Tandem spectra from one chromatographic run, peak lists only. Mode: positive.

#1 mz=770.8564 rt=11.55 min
* 135.002;90
* 158.964;42
* 164.012;110
* 175.041;43
* 182.024;51
* 184.076;101
* 226.953;1000
* 227.977;45
* 231.070;65
* 256.964;51
* 294.940;171
* 362.929;324
* 363.931;52
* 430.918;280
* 432.919;118
* 451.899;48
* 498.866;53
* 519.791;51
* 521.817;63
* 544.893;56
* 566.913;48
* 686.823;48
* 687.486;48
* 709.515;56
* 725.527;60
* 727.528;59
* 767.579;77
* 768.580;71

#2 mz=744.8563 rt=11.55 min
* 158.959;217
* 184.072;277
* 226.954;511
* 265.961;485
* 266.972;200
* 336.930;519
* 361.278;238
* 362.925;208
* 402.948;213
* 404.916;523
* 422.884;213
* 430.923;417
* 469.928;404
* 472.905;804
* 474.939;349
* 515.901;268
* 537.921;306
* 540.891;1000
* 541.928;204
* 582.875;217
* 605.564;277
* 608.890;294
* 610.928;298
* 631.888;208
* 713.840;247
* 718.858;251
* 741.715;204
* 742.447;230

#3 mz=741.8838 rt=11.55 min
* 129.989;406
* 158.966;392
* 184.074;820
* 200.953;504
* 216.918;225
* 226.950;396
* 262.174;270
* 265.964;1000
* 266.966;225
* 268.940;248
* 276.929;221
* 333.943;216
* 336.930;428
* 352.918;225
* 363.950;266
* 367.910;306
* 381.296;347
* 401.930;320
* 403.044;221
* 404.919;428
* 426.929;257
* 518.997;203
* 530.848;225
* 561.048;230
* 606.401;203
* 683.500;221
* 728.850;221
* 739.784;288

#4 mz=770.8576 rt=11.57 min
* 150.129;71
* 158.965;111
* 164.014;80
* 173.135;104
* 183.092;73
* 184.075;278
* 185.076;74
* 198.093;89
* 226.953;1000
* 227.959;130
* 228.952;99
* 265.969;83
* 294.942;338
* 295.941;137
* 310.930;82
* 362.929;640
* 363.919;89
* 363.940;80
* 365.090;80
* 404.908;87
* 430.917;692
* 431.906;89
* 432.920;90
* 498.906;111
* 566.909;67
* 629.482;89
* 710.518;67
* 768.558;114

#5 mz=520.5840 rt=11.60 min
* 129.990;105
* 135.003;105
* 151.956;136
* 158.963;139
* 197.995;97
* 202.042;121
* 226.949;121
* 231.933;123
* 247.026;97
* 265.962;102
* 268.291;105
* 270.941;118
* 273.117;134
* 317.190;110
* 335.189;89
* 344.131;110
* 367.154;84
* 381.295;163
* 382.303;73
* 385.144;173
* 411.825;102
* 449.846;66
* 465.329;115
* 475.368;108
* 518.337;192
* 518.376;160
* 518.843;302
* 520.587;1000

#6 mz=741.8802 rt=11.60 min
* 158.965;198
* 178.024;194
* 183.086;429
* 184.072;582
* 200.954;560
* 226.952;1000
* 228.954;317
* 265.963;787
* 268.945;235
* 268.966;216
* 282.963;254
* 294.941;440
* 309.244;250
* 336.929;410
* 337.928;187
* 338.938;190
* 344.139;213
* 352.104;190
* 357.950;261
* 362.930;280
* 401.938;228
* 404.916;589
* 408.899;190
* 438.950;216
* 447.893;209
* 558.806;213
* 565.469;220
* 684.494;190

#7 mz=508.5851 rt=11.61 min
* 150.129;69
* 158.965;68
* 182.096;99
* 222.906;89
* 226.950;77
* 239.979;68
* 243.286;81
* 243.932;86
* 252.913;77
* 254.298;68
* 256.301;76
* 259.283;71
* 268.301;104
* 270.314;105
* 298.927;66
* 302.211;82
* 307.015;89
* 312.888;61
* 321.240;69
* 324.882;66
* 371.162;86
* 376.850;92
* 389.275;81
* 433.364;71
* 504.925;71
* 506.566;68
* 506.711;87
* 508.583;1000

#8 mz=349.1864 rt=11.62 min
* 205.029;192
* 334.159;197
* 347.180;245
* 347.243;168
* 349.187;1000

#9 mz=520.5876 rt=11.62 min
* 129.988;131
* 135.002;199
* 158.963;137
* 169.050;149
* 200.949;295
* 226.954;265
* 229.117;122
* 242.936;161
* 254.241;92
* 265.965;89
* 268.933;113
* 270.319;116
* 351.297;134
* 385.179;134
* 386.176;146
* 398.212;214
* 403.240;116
* 413.216;107
* 413.847;80
* 427.308;89
* 444.383;128
* 500.486;107
* 517.366;113
* 518.336;164
* 518.372;128
* 518.576;119
* 518.852;155
* 520.581;1000

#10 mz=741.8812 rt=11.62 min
* 129.005;319
* 129.992;301
* 158.964;392
* 184.027;295
* 184.072;295
* 200.957;795
* 226.951;1000
* 265.961;506
* 266.972;301
* 270.979;536
* 294.942;711
* 329.981;512
* 336.930;897
* 337.664;313
* 365.946;331
* 401.933;795
* 404.913;398
* 404.944;325
* 408.931;374
* 433.273;331
* 434.894;361
* 466.231;349
* 495.821;313
* 521.147;343
* 650.839;331
* 698.519;343
* 702.319;524
* 703.335;337

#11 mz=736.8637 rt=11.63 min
* 150.124;297
* 158.966;291
* 175.943;302
* 226.953;1000
* 228.954;262
* 265.968;291
* 269.031;308
* 274.029;360
* 287.187;395
* 294.935;320
* 324.222;279
* 328.962;320
* 336.940;314
* 362.932;302
* 381.302;291
* 387.072;302
* 467.792;349
* 536.342;285
* 538.598;372
* 540.900;267
* 597.281;273
* 633.856;366
* 666.571;326
* 674.807;279
* 699.221;267
* 705.860;279
* 733.541;471
* 733.844;320

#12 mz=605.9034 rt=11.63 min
* 129.986;211
* 134.026;215
* 158.966;296
* 169.081;247
* 197.979;206
* 200.953;1000
* 212.244;220
* 226.954;803
* 227.049;242
* 235.099;220
* 244.994;224
* 249.142;247
* 265.008;233
* 265.965;708
* 266.966;175
* 294.935;175
* 301.219;193
* 308.912;224
* 335.146;220
* 336.925;502
* 340.358;229
* 356.881;211
* 362.914;179
* 403.196;188
* 563.398;211
* 602.502;179
* 603.405;188
* 603.440;256

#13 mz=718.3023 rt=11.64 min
* 109.101;302
* 158.964;234
* 174.965;276
* 177.013;318
* 184.074;380
* 200.949;281
* 226.955;943
* 242.936;604
* 243.942;635
* 244.979;266
* 265.962;255
* 294.929;245
* 309.990;266
* 363.282;229
* 375.950;354
* 380.953;234
* 381.058;245
* 381.085;307
* 398.880;297
* 404.915;229
* 441.832;328
* 446.900;224
* 466.850;245
* 647.569;1000
* 648.574;828
* 650.509;229
* 681.815;323
* 715.655;250

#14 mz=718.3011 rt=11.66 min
* 158.965;219
* 176.939;228
* 183.089;351
* 185.079;246
* 197.984;232
* 200.947;465
* 201.053;312
* 226.953;1000
* 242.927;316
* 243.941;250
* 244.001;250
* 244.986;237
* 270.979;430
* 292.224;237
* 311.012;307
* 312.895;246
* 334.294;211
* 336.948;263
* 376.931;228
* 379.063;219
* 534.858;224
* 556.832;219
* 642.534;246
* 647.563;754
* 648.566;675
* 650.585;285
* 716.627;276
* 716.800;329

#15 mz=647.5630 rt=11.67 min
* 129.988;99
* 158.971;123
* 175.038;131
* 200.953;222
* 201.957;93
* 226.953;105
* 235.127;115
* 236.885;119
* 242.927;202
* 242.970;105
* 265.966;129
* 267.086;99
* 270.987;146
* 282.317;101
* 283.318;105
* 289.160;121
* 298.920;111
* 315.003;97
* 341.316;182
* 362.930;99
* 384.991;93
* 398.878;255
* 429.173;95
* 514.351;93
* 520.572;129
* 582.899;133
* 644.705;103
* 647.557;1000

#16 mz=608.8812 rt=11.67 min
* 135.005;113
* 158.966;117
* 167.102;124
* 174.957;115
* 190.926;88
* 193.077;106
* 197.975;99
* 198.999;143
* 200.955;1000
* 201.961;132
* 226.952;108
* 235.130;108
* 265.958;249
* 268.108;146
* 268.949;79
* 269.142;117
* 270.977;296
* 282.287;106
* 336.933;141
* 362.930;95
* 446.896;95
* 474.401;117
* 540.345;132
* 543.482;91
* 544.549;113
* 606.411;170
* 606.740;126
* 607.318;137

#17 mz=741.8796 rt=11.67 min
* 97.935;155
* 124.999;120
* 135.013;144
* 184.075;356
* 195.140;144
* 200.955;281
* 211.095;150
* 226.959;1000
* 265.962;708
* 266.108;128
* 294.944;128
* 299.095;115
* 336.931;666
* 362.917;150
* 362.927;150
* 381.295;150
* 402.972;115
* 404.909;302
* 430.927;177
* 469.942;115
* 498.920;163
* 506.846;136
* 511.269;134
* 577.903;118
* 582.846;144
* 603.489;115
* 700.459;134
* 738.499;120

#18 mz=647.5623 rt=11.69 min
* 135.002;104
* 200.954;129
* 209.113;101
* 226.949;92
* 239.959;96
* 242.774;81
* 242.922;120
* 265.274;92
* 282.319;343
* 296.355;122
* 302.983;87
* 307.263;196
* 308.919;92
* 329.247;101
* 342.310;97
* 363.295;154
* 386.978;83
* 416.893;78
* 448.939;117
* 497.334;120
* 503.428;94
* 514.907;103
* 521.594;89
* 598.882;80
* 606.720;89
* 645.220;80
* 645.542;99
* 647.563;1000

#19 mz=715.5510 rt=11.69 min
* 158.969;153
* 183.089;97
* 216.921;77
* 226.957;257
* 242.928;93
* 242.956;81
* 304.987;81
* 307.947;100
* 336.931;84
* 353.273;88
* 362.918;98
* 375.958;137
* 376.912;98
* 377.890;97
* 378.931;93
* 398.868;185
* 403.020;88
* 439.163;105
* 446.908;95
* 466.871;93
* 492.870;98
* 511.008;91
* 579.032;98
* 647.563;1000
* 648.564;357
* 649.574;214
* 704.856;84
* 713.662;148

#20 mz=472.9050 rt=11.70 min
* 116.049;163
* 129.988;393
* 135.005;1000
* 136.012;187
* 158.969;214
* 197.075;269
* 197.108;218
* 200.954;918
* 202.051;160
* 226.957;163
* 235.063;237
* 267.063;152
* 278.953;272
* 330.885;156
* 430.176;136
* 458.149;148
* 471.316;97
* 471.389;163

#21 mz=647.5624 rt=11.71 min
* 135.009;99
* 140.954;110
* 158.966;207
* 173.119;120
* 226.960;138
* 239.967;128
* 268.300;97
* 279.216;124
* 282.315;260
* 284.112;136
* 308.901;105
* 310.940;105
* 329.211;99
* 330.878;110
* 330.904;114
* 337.939;136
* 341.305;118
* 363.296;114
* 397.137;101
* 437.858;105
* 448.825;105
* 449.259;134
* 522.599;105
* 530.889;97
* 538.598;101
* 575.117;110
* 631.518;150
* 647.564;1000

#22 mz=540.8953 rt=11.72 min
* 123.047;203
* 129.988;190
* 130.986;203
* 135.002;424
* 150.132;193
* 158.966;162
* 172.117;162
* 193.086;212
* 200.958;1000
* 226.953;274
* 254.279;162
* 268.307;156
* 269.038;174
* 270.979;234
* 271.990;134
* 272.013;209
* 282.321;171
* 283.261;156
* 293.174;137
* 310.975;215
* 482.542;159
* 492.571;162
* 501.408;227
* 537.642;131
* 538.351;237
* 538.455;140
* 538.589;174
* 539.268;212

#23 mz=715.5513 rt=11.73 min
* 135.000;71
* 158.967;86
* 200.956;90
* 226.954;106
* 230.931;61
* 242.925;123
* 268.937;61
* 270.985;104
* 306.943;77
* 307.965;70
* 309.987;68
* 329.247;62
* 339.305;66
* 363.275;66
* 388.836;63
* 391.946;86
* 404.924;77
* 446.408;63
* 536.872;70
* 634.864;108
* 647.566;1000
* 648.567;417
* 649.562;175
* 712.616;73
* 712.678;82
* 712.942;79
* 713.436;67
* 713.594;61

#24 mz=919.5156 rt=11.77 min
* 148.922;61
* 158.966;236
* 197.972;67
* 226.954;1000
* 227.960;118
* 228.966;85
* 266.969;61
* 291.180;102
* 294.944;78
* 427.147;59
* 430.920;100
* 437.180;66
* 443.926;58
* 446.891;59
* 469.917;58
* 472.889;61
* 498.930;99
* 516.869;70
* 579.895;61
* 582.882;61
* 583.894;61
* 602.839;61
* 647.578;59
* 651.997;66
* 674.802;71
* 718.890;76
* 745.943;64
* 782.288;61

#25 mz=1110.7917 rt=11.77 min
* 158.965;372
* 159.969;393
* 226.953;945
* 265.959;731
* 362.928;345
* 362.964;331
* 420.877;303
* 430.919;662
* 431.932;365
* 488.862;324
* 498.906;586
* 547.465;386
* 566.884;379
* 629.894;338
* 635.881;317
* 702.883;1000
* 703.900;338
* 767.497;372
* 770.593;331
* 770.850;524
* 814.350;379
* 838.867;365
* 842.312;455
* 906.837;303
* 941.802;345
* 973.587;324
* 973.718;400
* 1047.321;365

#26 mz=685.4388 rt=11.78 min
* 122.095;131
* 150.129;177
* 158.969;134
* 200.957;169
* 226.954;294
* 251.043;169
* 270.276;149
* 298.916;166
* 325.061;149
* 328.219;126
* 329.244;209
* 360.020;157
* 362.926;140
* 366.904;280
* 401.938;151
* 417.121;120
* 430.915;117
* 438.829;111
* 462.230;123
* 488.902;149
* 512.876;134
* 556.832;117
* 619.524;180
* 647.555;129
* 678.778;151
* 683.369;166
* 683.578;200
* 685.444;1000

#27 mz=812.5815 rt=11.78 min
* 135.104;42
* 150.128;1000
* 151.132;211
* 201.966;44
* 207.998;60
* 226.954;126
* 242.077;40
* 265.965;49
* 270.976;62
* 294.942;44
* 336.927;164
* 362.927;117
* 401.949;52
* 404.908;61
* 406.952;49
* 408.923;57
* 430.915;42
* 431.913;64
* 447.902;41
* 469.916;66
* 472.909;42
* 490.831;38
* 491.916;38
* 496.912;44
* 675.459;37
* 678.286;53
* 776.876;37
* 810.603;66

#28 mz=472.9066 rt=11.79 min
* 129.984;315
* 135.005;1000
* 200.958;490
* 200.997;133
* 201.955;245
* 209.079;259
* 226.960;385
* 227.956;196
* 265.968;70
* 273.226;252
* 285.019;343
* 349.208;357
* 352.873;476
* 403.244;266
* 405.216;336
* 430.382;224
* 458.340;294
* 471.346;350

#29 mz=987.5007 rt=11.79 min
* 130.094;66
* 158.965;249
* 192.075;90
* 226.779;107
* 226.953;1000
* 284.985;79
* 294.938;190
* 336.930;82
* 355.904;93
* 361.180;77
* 362.925;368
* 364.934;76
* 418.924;66
* 430.911;66
* 446.904;66
* 498.913;87
* 508.967;77
* 536.839;73
* 579.914;71
* 647.563;104
* 648.569;158
* 650.890;158
* 672.735;74
* 711.821;87
* 738.802;71
* 781.543;70
* 798.818;91
* 851.568;77

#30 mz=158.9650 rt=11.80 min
* 123.965;403
* 130.067;299
* 132.068;396
* 144.064;194
* 145.077;463
* 146.087;1000
* 156.153;209

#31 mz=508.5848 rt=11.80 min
* 158.967;31
* 171.969;17
* 200.957;21
* 209.081;32
* 211.092;17
* 221.073;23
* 242.275;19
* 246.079;28
* 250.954;30
* 254.288;21
* 256.317;41
* 269.119;25
* 277.158;26
* 278.940;34
* 284.321;25
* 296.006;30
* 298.311;24
* 302.139;22
* 302.208;19
* 332.894;20
* 403.816;18
* 435.343;19
* 460.781;22
* 464.513;24
* 489.324;21
* 490.540;16
* 506.563;25
* 508.585;1000

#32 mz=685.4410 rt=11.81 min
* 158.966;264
* 174.941;172
* 216.922;136
* 218.924;161
* 223.087;118
* 226.951;208
* 239.089;138
* 265.961;161
* 285.009;120
* 298.921;115
* 326.908;123
* 341.033;118
* 341.302;138
* 348.981;141
* 350.202;126
* 355.150;146
* 362.935;156
* 366.891;123
* 367.044;138
* 411.240;128
* 420.887;187
* 494.581;128
* 502.881;120
* 503.893;161
* 625.542;120
* 683.428;144
* 683.546;128
* 685.442;1000

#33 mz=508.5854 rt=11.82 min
* 120.991;24
* 125.128;23
* 137.129;22
* 158.969;21
* 169.004;20
* 175.046;26
* 191.067;22
* 198.957;24
* 240.201;27
* 254.282;26
* 256.298;22
* 270.316;23
* 286.317;21
* 323.191;20
* 341.901;27
* 371.162;20
* 372.167;22
* 373.166;19
* 375.233;24
* 416.902;18
* 423.228;30
* 438.242;23
* 439.309;23
* 464.243;18
* 474.830;23
* 477.579;22
* 506.552;26
* 508.585;1000

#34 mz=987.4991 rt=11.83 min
* 137.061;142
* 158.988;166
* 226.952;1000
* 227.004;110
* 227.956;145
* 270.987;158
* 294.948;118
* 362.927;903
* 363.939;113
* 378.153;147
* 389.012;121
* 401.946;107
* 430.909;123
* 431.911;107
* 494.568;105
* 610.923;153
* 648.557;177
* 651.868;174
* 669.549;113
* 708.814;131
* 786.831;131
* 816.146;123
* 853.852;115
* 896.749;147
* 897.375;158
* 920.722;123
* 922.836;188
* 932.232;123

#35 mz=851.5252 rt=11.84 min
* 150.129;161
* 158.966;793
* 200.956;126
* 226.952;1000
* 242.940;190
* 265.963;150
* 270.116;324
* 316.131;150
* 337.291;150
* 362.928;139
* 375.933;115
* 378.910;247
* 420.873;134
* 420.934;153
* 430.908;239
* 434.172;126
* 437.197;121
* 446.883;150
* 446.928;257
* 491.250;142
* 498.909;145
* 583.884;118
* 624.829;174
* 647.555;236
* 648.570;206
* 781.539;123
* 799.853;177
* 849.662;118

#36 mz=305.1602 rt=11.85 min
* 91.056;429
* 212.239;494
* 212.793;200
* 218.092;294
* 288.108;353
* 303.132;229
* 303.184;118
* 305.159;1000

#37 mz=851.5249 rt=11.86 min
* 158.965;636
* 159.971;204
* 184.078;173
* 185.090;225
* 189.141;376
* 190.135;154
* 226.953;1000
* 227.956;194
* 242.927;244
* 270.116;161
* 310.930;167
* 336.002;231
* 354.891;179
* 362.932;306
* 378.901;225
* 444.916;157
* 445.945;157
* 466.893;161
* 468.826;176
* 514.898;302
* 514.970;157
* 515.896;164
* 566.283;185
* 622.215;157
* 647.568;244
* 649.448;173
* 700.746;216
* 751.771;157

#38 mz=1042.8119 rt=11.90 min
* 225.029;200
* 226.954;886
* 227.967;291
* 294.942;214
* 353.098;205
* 362.927;259
* 375.183;273
* 383.186;245
* 420.886;195
* 430.915;268
* 498.902;1000
* 515.508;195
* 555.917;259
* 566.895;504
* 634.879;682
* 635.873;205
* 638.861;255
* 639.017;195
* 649.565;245
* 702.880;405
* 728.817;273
* 744.846;250
* 768.688;218
* 770.854;309
* 770.932;223
* 790.828;232
* 860.874;273
* 873.845;259

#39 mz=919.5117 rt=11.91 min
* 158.969;234
* 226.953;1000
* 242.925;154
* 265.962;151
* 270.974;78
* 293.140;93
* 294.942;84
* 323.094;75
* 336.940;94
* 362.941;222
* 378.901;82
* 422.884;76
* 447.914;116
* 469.326;78
* 540.891;72
* 602.876;99
* 609.901;76
* 613.829;97
* 634.884;143
* 647.953;78
* 648.558;99
* 670.842;96
* 690.861;75
* 707.077;78
* 790.580;72
* 808.607;78
* 828.805;87
* 848.661;82

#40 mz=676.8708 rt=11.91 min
* 122.925;171
* 135.005;148
* 158.966;154
* 159.964;167
* 197.975;174
* 200.954;420
* 226.952;623
* 228.004;187
* 266.036;148
* 270.038;157
* 270.986;289
* 288.152;167
* 333.952;144
* 336.928;1000
* 339.015;148
* 362.930;207
* 381.885;157
* 401.950;151
* 404.917;364
* 424.867;144
* 427.053;226
* 447.304;174
* 472.911;167
* 476.193;148
* 503.326;184
* 506.263;141
* 566.411;148
* 673.381;177

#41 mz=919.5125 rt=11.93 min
* 158.962;130
* 190.921;67
* 226.953;1000
* 294.940;215
* 295.942;56
* 354.903;56
* 362.918;60
* 375.935;60
* 430.919;65
* 446.894;75
* 447.908;61
* 474.934;56
* 512.931;62
* 514.889;73
* 518.345;58
* 540.886;61
* 566.885;76
* 576.927;60
* 582.921;68
* 583.885;58
* 624.828;68
* 647.551;61
* 648.582;109
* 648.880;78
* 704.433;56
* 814.821;61
* 829.785;73
* 854.800;63

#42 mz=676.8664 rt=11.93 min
* 140.956;152
* 150.129;163
* 158.966;246
* 176.067;177
* 184.073;192
* 197.978;315
* 200.955;1000
* 226.954;558
* 255.120;170
* 265.961;243
* 267.981;279
* 268.935;225
* 310.933;217
* 336.933;254
* 337.204;149
* 338.923;149
* 339.151;149
* 362.925;210
* 385.046;235
* 387.095;167
* 391.320;177
* 404.936;210
* 428.934;159
* 450.859;167
* 466.214;177
* 466.244;192
* 485.234;159
* 605.470;159

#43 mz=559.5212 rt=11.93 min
* 109.084;106
* 129.983;102
* 135.000;97
* 150.144;140
* 158.964;260
* 174.936;140
* 216.926;166
* 217.939;109
* 218.922;142
* 226.943;222
* 230.925;113
* 240.917;135
* 275.131;102
* 276.936;123
* 285.106;104
* 298.919;125
* 308.907;99
* 317.201;116
* 330.907;83
* 357.148;130
* 366.914;95
* 403.324;147
* 457.361;113
* 492.185;113
* 516.498;132
* 554.678;125
* 557.457;90
* 559.519;1000

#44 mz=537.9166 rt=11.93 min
* 129.985;462
* 158.965;279
* 177.093;264
* 184.919;284
* 197.019;249
* 197.971;350
* 200.952;1000
* 221.974;320
* 225.077;284
* 226.945;472
* 229.162;335
* 252.230;330
* 265.967;315
* 280.905;274
* 282.292;498
* 283.277;315
* 288.882;244
* 298.916;416
* 299.305;568
* 329.237;340
* 345.240;279
* 398.876;254
* 406.110;264
* 488.840;244
* 495.529;274
* 535.344;244
* 535.609;300
* 536.392;259

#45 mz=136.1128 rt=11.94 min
* 91.051;86
* 93.072;67
* 104.050;121
* 105.059;49
* 106.066;271
* 107.073;72
* 108.080;123
* 118.063;40
* 119.077;51
* 120.082;516
* 121.089;1000
* 122.064;71
* 122.091;83
* 122.923;31
* 122.985;32
* 123.069;51
* 124.073;47
* 132.079;54
* 133.085;38
* 134.100;275
* 136.112;475

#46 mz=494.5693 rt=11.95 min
* 116.058;110
* 135.000;106
* 158.969;239
* 172.172;131
* 181.045;161
* 217.082;131
* 226.954;69
* 242.923;112
* 282.307;106
* 285.944;99
* 286.897;112
* 291.143;151
* 312.881;80
* 324.175;71
* 357.144;60
* 358.138;115
* 363.673;83
* 412.945;131
* 430.688;46
* 433.335;85
* 452.490;335
* 453.500;67
* 492.225;101
* 492.565;112
* 494.569;1000

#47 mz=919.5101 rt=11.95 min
* 135.012;88
* 158.964;132
* 200.953;81
* 226.953;1000
* 227.959;125
* 228.957;146
* 291.214;67
* 294.942;245
* 312.962;66
* 362.937;77
* 405.216;71
* 430.915;117
* 433.924;91
* 445.962;74
* 472.917;77
* 484.169;65
* 495.564;65
* 576.296;67
* 608.895;62
* 642.816;77
* 647.568;117
* 648.556;95
* 674.822;71
* 746.889;63
* 781.593;69
* 791.533;69
* 794.414;78
* 906.855;70

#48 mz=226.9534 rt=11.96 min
* 109.101;377
* 128.062;263
* 142.159;1000
* 167.069;377
* 168.073;324
* 174.817;623
* 182.091;149
* 187.129;421
* 197.108;263
* 210.110;526
* 210.133;395
* 212.123;360
* 212.143;500
* 213.127;377

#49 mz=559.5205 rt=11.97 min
* 135.005;70
* 150.979;73
* 158.961;170
* 172.957;65
* 176.974;61
* 216.925;137
* 220.967;77
* 226.948;62
* 230.931;66
* 248.928;61
* 269.054;73
* 272.884;64
* 276.926;66
* 282.287;92
* 301.140;81
* 308.915;93
* 328.998;57
* 330.893;56
* 331.911;56
* 357.152;60
* 357.208;56
* 366.895;66
* 434.892;61
* 489.267;62
* 515.358;64
* 524.361;65
* 557.786;66
* 559.521;1000

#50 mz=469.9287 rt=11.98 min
* 90.979;274
* 129.989;1000
* 130.993;292
* 131.995;151
* 158.969;676
* 170.991;50
* 171.012;242
* 197.976;260
* 199.133;205
* 200.957;703
* 226.953;96
* 249.164;178
* 265.959;192
* 266.959;178
* 283.928;215
* 290.149;201
* 333.108;183
* 341.158;228
* 359.201;242
* 424.203;164
* 429.301;59
* 467.224;146

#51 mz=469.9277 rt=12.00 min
* 129.990;1000
* 144.935;305
* 158.968;365
* 193.083;293
* 197.979;359
* 200.949;611
* 202.172;48
* 206.022;234
* 223.034;263
* 226.950;234
* 230.067;323
* 251.125;365
* 303.126;287
* 312.874;198
* 387.326;204
* 424.449;281
* 467.314;401

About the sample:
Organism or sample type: Homo sapiens
Acquired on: maXis
Method: maXis qTOF, positive mode
Clinical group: cystic fibrosis
Material: sputum
Extract: ethyl acetate then methanol
Data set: 4y longitudinal
